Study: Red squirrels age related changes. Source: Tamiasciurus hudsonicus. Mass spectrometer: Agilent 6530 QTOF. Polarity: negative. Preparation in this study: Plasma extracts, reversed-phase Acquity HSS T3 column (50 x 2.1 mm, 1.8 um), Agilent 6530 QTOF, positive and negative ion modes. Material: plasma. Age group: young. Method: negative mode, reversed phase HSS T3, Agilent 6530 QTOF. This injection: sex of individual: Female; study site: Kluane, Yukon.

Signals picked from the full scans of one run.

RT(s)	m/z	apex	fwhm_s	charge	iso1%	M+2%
98	159.030	4.7e3	5	-	-	-
98	207.050	2.8e3	9	-	-	-
98	351.075	1.7e3	10	-	-	-
98	131.036	1.6e3	8	-	-	-
98	99.009	1.8e3	4	-	-	-
99	129.019	1.2e4	5	1	6	-
99	242.071	2.6e3	5	-	-	-
99	222.989	2.3e3	4	-	-	-
100	244.042	5.3e3	10	-	-	-
100	177.075	3.4e3	9	-	-	-
100	246.039	2.1e3	8	-	-	-
100	160.061	3.3e3	5	-	-	-
101	157.014	1.9e3	13	-	-	-
103	128.054	2.9e3	10	-	-	-
103	197.807	2.0e3	8	-	-	-
104	203.055	1.1e4	4	-	-	-
104	273.072	6.6e3	7	1	14	-
104	197.049	3.7e3	7	-	-	-
104	255.822	2.5e3	10	-	-	-
104	393.018	2.0e3	34	-	-	-
104	403.050	3.3e3	18	-	-	-
104	227.067	3.1e3	7	-	-	-
104	133.050	3.0e3	5	-	-	-
105	219.078	2.8e3	12	-	-	-
105	189.040	2.4e3	4	-	-	-
106	397.096	1.6e3	11	1	19	-
107	379.084	3.6e3	22	-	-	-
107	85.030	3.5e3	4	-	-	-
107	188.090	1.9e3	11	-	-	-
108	187.026	4.8e3	11	-	-	-
108	145.051	8.3e3	6	1	11	-
108	302.894	1.7e3	4	-	-	-
109	210.042	1.9e3	4	-	-	-
109	200.010	1.8e3	4	-	-	-
109	304.892	1.6e3	5	-	-	-
109	207.083	5.6e3	4	-	-	-
109	432.114	5.1e3	4	1	20	-
109	143.051	3.6e3	4	-	-	-
109	183.034	2.2e3	17	-	-	-
110	131.034	6.8e3	5	1	6	-
